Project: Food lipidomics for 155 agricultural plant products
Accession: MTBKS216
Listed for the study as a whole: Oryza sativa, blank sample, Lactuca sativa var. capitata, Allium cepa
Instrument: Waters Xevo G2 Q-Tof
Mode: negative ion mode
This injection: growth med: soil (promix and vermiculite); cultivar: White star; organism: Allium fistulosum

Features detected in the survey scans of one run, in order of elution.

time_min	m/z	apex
3.87	950.5469	5.2e2
3.90	852.5306	3.2e2
3.96	1584.1005	5.1e2
3.99	277.2170	8.0e2
3.99	1478.0342	6.6e2
3.99	812.5217	5.4e2
4.02	437.4009	7.2e2
4.02	847.4354	4.5e2
4.06	144.8842	2.5e2
4.09	485.2868	2.9e2
4.09	843.5440	2.1e2
4.11	968.5114	5.8e2
4.11	853.5693	5.0e2
4.11	699.4968	4.9e2
4.11	819.5402	4.7e2
4.11	1585.1255	4.1e2
4.13	1557.1024	4.8e2
4.13	911.5279	3.0e2
4.13	134.0400	2.1e2
4.13	933.5357	1.9e2
4.15	737.5086	7.1e2
4.15	871.5578	2.1e2
4.18	661.4850	7.4e2
4.18	397.3697	7.4e2
4.20	1582.1005	7.6e2
4.20	837.5723	7.4e2
4.20	856.3763	3.2e2
4.24	1498.0911	8.2e2
4.24	1466.0419	3.9e2
4.24	977.6180	3.4e2
4.24	1002.6393	2.2e2
4.27	695.4612	4.6e2
4.27	1500.1154	3.2e2
4.29	842.5852	7.8e2
4.29	1586.1430	6.8e2
4.29	819.5743	4.3e2
4.29	820.5484	3.2e2
4.29	918.5447	2.7e2
4.33	671.4558	3.1e2
4.33	1497.0773	2.6e2
4.33	573.4467	2.6e2
4.36	1521.0978	6.2e2
4.38	792.5407	7.5e2
4.38	100.9339	6.4e2
4.38	843.5821	5.4e2
4.42	1015.5459	5.0e2
4.42	1022.5120	4.0e2
4.42	981.6045	3.2e2
4.42	1006.6338	3.2e2
4.42	972.5163	3.1e2
4.44	1018.5452	5.5e2
4.44	983.4989	5.0e2
4.44	731.5737	3.6e2
4.46	1069.5169	3.2e2
4.46	999.5100	2.9e2
4.48	1001.5414	5.4e2
4.48	322.7102	3.3e2
4.51	1009.5003	3.2e2
4.53	946.6780	2.3e2
4.55	851.5810	6.2e2
4.55	671.4688	4.4e2
4.55	864.5914	3.3e2
4.57	844.6094	5.7e2
4.57	840.5207	3.9e2
4.57	485.2834	3.5e2
4.59	1015.6565	6.2e2
4.59	745.5565	5.8e2
4.59	917.5508	3.1e2
4.59	883.5557	2.8e2
4.59	884.5567	2.6e2
4.59	1591.1734	2.5e2
4.59	137.0087	2.3e2
4.59	738.4996	2.0e2
4.61	857.6086	3.3e2
4.61	856.5331	2.7e2
4.61	888.5513	2.3e2
4.62	1529.1272	5.7e2
4.62	823.5418	2.0e2
4.63	822.5612	5.8e2
4.63	1005.6383	4.4e2
4.63	934.5248	2.9e2
4.63	425.3898	2.2e2
4.65	882.5545	7.2e2
4.65	847.5841	5.9e2
4.65	715.5261	4.8e2
4.65	898.5886	4.7e2
4.65	696.4699	4.0e2
4.65	944.5579	2.8e2
4.66	769.5637	7.2e2
4.66	794.5418	2.6e2
4.66	848.5761	2.4e2
4.67	744.5888	7.3e2
4.68	603.5028	6.4e2
4.68	137.0123	6.3e2
4.68	945.5713	5.5e2
4.68	857.6140	4.2e2
4.68	907.6353	2.1e2
4.70	764.6110	6.2e2
4.70	993.5151	3.8e2
4.70	320.7169	2.7e2
4.72	1019.5010	8.0e2
4.72	966.5270	7.1e2
4.72	531.4093	6.8e2
4.72	944.4787	6.7e2
4.72	195.8126	6.0e2
4.72	1021.4992	4.7e2
4.72	1560.1963	3.3e2
4.72	322.7152	3.0e2
4.74	886.5556	7.5e2
4.74	197.8075	7.2e2
4.74	885.5397	5.9e2
4.77	824.5332	3.7e2
4.79	822.5620	4.9e2
4.79	766.6208	2.3e2
4.80	693.4440	6.3e2
4.80	158.9789	8.0e2
4.80	878.6382	7.8e2
4.80	500.4457	5.0e2
4.80	912.6073	6.8e2
4.80	322.7217	4.6e2
4.80	669.4344	4.3e2
4.80	794.5395	2.7e2
4.80	976.6277	2.2e2
4.80	1590.2549	2.0e2
4.81	695.4699	7.6e2
4.81	769.5645	6.4e2
4.81	671.4706	6.1e2
4.81	741.5409	6.1e2
4.81	941.5648	5.9e2
4.81	651.4826	5.3e2
4.81	841.5996	3.9e2
4.81	882.5479	5.8e2
4.81	879.5541	5.7e2
4.81	843.5647	2.6e2
4.82	661.5092	4.6e2
4.82	871.5808	4.3e2
4.82	846.5865	4.1e2
4.82	670.4542	3.0e2
4.82	123.0574	2.3e2
4.82	494.4657	5.3e2
4.82	975.6277	4.5e2
4.82	847.5855	3.8e2
4.82	870.6246	3.2e2
4.82	743.4906	2.7e2
4.82	908.5696	2.4e2
4.83	195.8092	6.4e2
4.83	846.5650	5.4e2
4.83	941.4467	3.1e2
4.83	1018.6909	2.5e2
4.83	819.5655	7.1e2
4.83	669.4560	6.8e2
4.83	142.8838	3.9e2
4.83	197.8090	5.6e2
4.83	672.4640	5.5e2
4.83	792.5369	3.6e2
4.83	769.5469	2.9e2
4.83	219.8480	2.5e2
4.85	1017.6633	7.8e2
4.85	672.4804	3.4e2
4.86	450.3482	4.1e2
4.86	516.4409	2.4e2
4.86	879.5335	2.3e2
4.87	858.5156	2.7e2
4.87	547.4629	2.3e2
4.87	941.4778	2.0e2
4.88	1538.2304	3.9e2
4.88	949.5388	2.7e2
4.89	1536.2094	8.0e2
4.89	1264.7414	3.2e2
4.89	101.9366	3.1e2
4.89	913.6712	2.2e2
4.90	858.5334	4.4e2
4.90	494.4620	4.0e2
4.91	381.3738	5.8e2
4.91	1202.7541	5.7e2
4.91	1566.2267	2.3e2
4.91	1013.5762	2.2e2
4.91	956.5100	1.9e2
4.92	764.6109	2.0e2
4.93	950.5222	2.8e2
4.93	871.5621	2.2e2
4.94	485.2899	4.2e2
4.94	693.4480	3.3e2
4.94	872.5889	2.6e2
4.95	912.6727	4.9e2
4.95	829.5612	4.4e2
4.95	1012.5430	3.1e2
4.95	499.3777	7.0e2
4.95	858.6209	3.1e2
4.96	827.5976	5.3e2
4.96	691.4381	3.4e2
4.96	860.6257	3.2e2
4.96	956.6253	2.8e2
4.96	123.0548	2.0e2
4.96	649.4900	7.2e2
4.96	819.5456	5.0e2
4.96	827.5611	4.3e2
4.96	101.9350	2.9e2
4.98	670.4471	2.3e2
4.99	1015.5018	6.2e2
4.99	651.4933	4.1e2
5.00	696.4606	2.7e2
5.01	829.5847	7.8e2
5.01	693.4486	4.3e2
5.01	1011.5365	3.5e2
5.01	875.6750	5.0e2
5.01	672.4671	3.0e2
5.01	714.4982	2.8e2
5.03	831.6030	5.7e2
5.03	814.5584	3.2e2
5.03	1000.5115	3.2e2
5.03	867.6226	2.6e2
5.03	844.5617	1.9e2
5.04	802.5575	8.4e2
5.04	1522.2398	4.5e2
5.04	671.4623	4.3e2
5.04	1050.7410	3.1e2
5.04	805.5738	2.1e2
5.04	504.4172	1.9e2
5.05	763.6201	6.6e2
5.05	638.5138	3.9e2
5.05	1011.5072	2.5e2
5.05	957.5269	2.1e2
5.06	998.5111	8.2e2
5.06	864.6313	5.9e2
5.06	1523.2686	5.0e2
5.06	996.5452	3.4e2
5.06	322.7178	3.2e2
5.06	697.4800	2.8e2
5.06	628.4848	2.6e2
5.06	886.5383	2.6e2
5.06	144.8773	5.7e2
5.06	142.8799	5.4e2
5.06	829.6013	4.1e2
5.06	804.5560	3.7e2
5.06	1015.4876	2.6e2
5.07	998.5216	5.9e2
5.07	493.4689	4.0e2
5.07	758.6015	3.0e2
5.07	1014.5332	2.8e2
5.07	106.0412	2.4e2
5.07	944.5098	2.3e2
5.08	959.5044	3.8e2
5.08	986.5057	2.9e2
5.08	1068.5172	2.4e2
5.09	741.6051	7.6e2
5.09	1085.5115	3.1e2
5.10	800.5392	4.7e2
5.10	820.5538	2.5e2
5.10	962.5035	1.9e2
5.11	695.4736	5.9e2
5.11	669.4448	6.7e2
5.11	714.5159	6.1e2
5.11	693.4421	4.2e2
5.11	1023.4849	3.6e2
5.11	816.5978	2.9e2
5.11	160.8424	2.6e2
5.11	910.5787	2.2e2
5.11	187.9423	2.0e2
5.12	998.5326	8.3e2
5.12	828.5728	7.4e2
5.12	982.5434	6.1e2
5.12	144.8845	4.1e2
5.12	322.7133	4.0e2
5.12	962.4883	4.0e2
5.12	529.4328	3.5e2
5.12	1084.5068	3.4e2
5.12	805.5788	3.3e2
5.12	148.0534	2.9e2
5.12	169.8754	2.0e2
5.12	923.5104	2.6e2
5.13	671.4653	7.0e2
5.13	695.4611	5.0e2
5.13	1012.5621	3.6e2
5.13	902.5666	3.4e2
5.13	960.4948	2.4e2
5.13	670.4509	1.9e2
5.13	859.6235	6.5e2
5.13	626.5454	4.3e2
5.13	1037.5262	3.7e2
5.13	187.9379	2.0e2
5.13	830.5893	5.5e2
5.13	901.6114	3.6e2
5.13	973.5164	3.4e2
5.13	987.5321	2.2e2
5.13	137.0101	2.2e2
5.13	826.6501	2.2e2
5.13	887.5832	2.2e2
5.14	144.8812	7.0e2
5.14	856.5395	2.9e2
5.14	723.5343	2.4e2
5.15	688.5676	5.9e2
5.15	699.5972	2.9e2
5.16	936.5338	2.8e2
5.17	1006.5341	8.0e2
5.17	195.8121	7.7e2
5.17	221.8413	7.0e2
5.17	1033.5458	2.2e2
5.17	1019.5671	2.1e2
5.17	153.8718	2.0e2
5.18	1073.3939	5.6e2
5.18	134.8941	4.6e2
5.18	396.3922	2.8e2
5.20	983.5321	6.8e2
5.20	219.8477	6.5e2
5.20	938.2108	5.5e2
5.20	1009.4528	5.4e2
5.20	1031.5514	5.0e2
5.20	973.5443	3.5e2
5.20	1029.5526	3.1e2
5.22	978.5502	7.1e2
5.22	931.5011	6.4e2
5.22	1050.5048	3.1e2
5.25	199.8064	7.6e2
5.25	1038.4644	6.5e2
5.25	1037.4646	6.1e2
5.25	1096.4715	3.8e2
5.25	985.5497	3.0e2
5.27	961.5479	7.2e2
5.27	1004.5518	6.1e2
5.27	967.5431	4.7e2
5.27	994.5219	2.7e2
5.27	1072.3770	2.4e2
5.28	890.6934	4.5e2
5.28	1020.5771	2.4e2
5.28	965.5416	2.4e2
5.28	1056.5277	2.2e2
5.30	1006.5468	8.1e2
5.30	1002.5820	4.1e2
5.30	1000.5666	3.6e2
5.30	1019.5473	2.5e2
5.31	996.5478	5.1e2
5.31	905.6814	5.0e2
5.31	1008.5382	4.6e2
5.31	796.5975	4.0e2
5.31	828.5778	3.4e2
5.31	162.8390	2.4e2
5.31	1111.4864	2.2e2
5.31	968.5227	2.0e2
5.33	803.5531	3.1e2
5.34	1242.8158	3.8e2
5.34	995.5799	5.1e2
5.34	1022.5504	4.9e2
5.34	997.5474	4.1e2
5.34	770.5900	2.6e2
5.34	784.5955	2.6e2
5.34	853.6267	2.2e2
5.34	696.4699	2.2e2
5.35	998.5421	5.1e2
5.35	649.5184	3.3e2
5.36	654.6009	8.0e2
5.36	587.5313	7.8e2
5.36	1230.7782	3.5e2
5.36	1194.8138	3.4e2
5.36	862.6076	2.7e2
5.36	969.5206	2.1e2
5.36	1231.7993	2.1e2
5.37	806.6539	6.4e2
5.37	1232.7923	3.3e2
5.37	871.6184	2.4e2
5.38	787.6460	7.4e2
5.38	752.5759	2.7e2
5.38	813.6461	8.1e2
5.38	858.6224	6.8e2
5.38	929.5072	3.5e2
5.38	981.5324	2.2e2
5.38	817.6005	2.1e2
5.38	942.5204	2.0e2
5.38	669.4524	7.5e2
5.38	858.6365	5.3e2
5.38	691.4361	4.4e2
5.38	692.5858	4.4e2
5.38	672.4704	3.4e2
5.38	869.6012	3.2e2
5.38	159.9761	2.7e2
5.38	123.0557	2.6e2
5.39	954.5204	8.4e2
5.39	322.7139	5.2e2
5.39	695.4626	5.0e2
5.39	924.5832	3.7e2
5.39	655.6124	3.5e2
5.39	144.8819	3.4e2
5.39	542.4741	3.0e2
5.39	775.6330	2.5e2
5.39	885.6473	2.1e2
5.39	174.9560	2.1e2
5.39	954.5460	5.3e2
5.39	718.5938	3.6e2
5.39	575.5017	2.9e2
5.39	863.6367	2.4e2
5.40	869.6106	3.7e2
5.40	999.5700	3.7e2
5.40	868.6116	3.6e2
5.40	745.5055	2.7e2
5.40	722.6093	1.9e2
5.40	221.8450	3.9e2
5.41	734.5714	6.4e2
5.41	670.4510	4.0e2
5.41	856.6134	3.7e2
5.41	941.5559	3.3e2
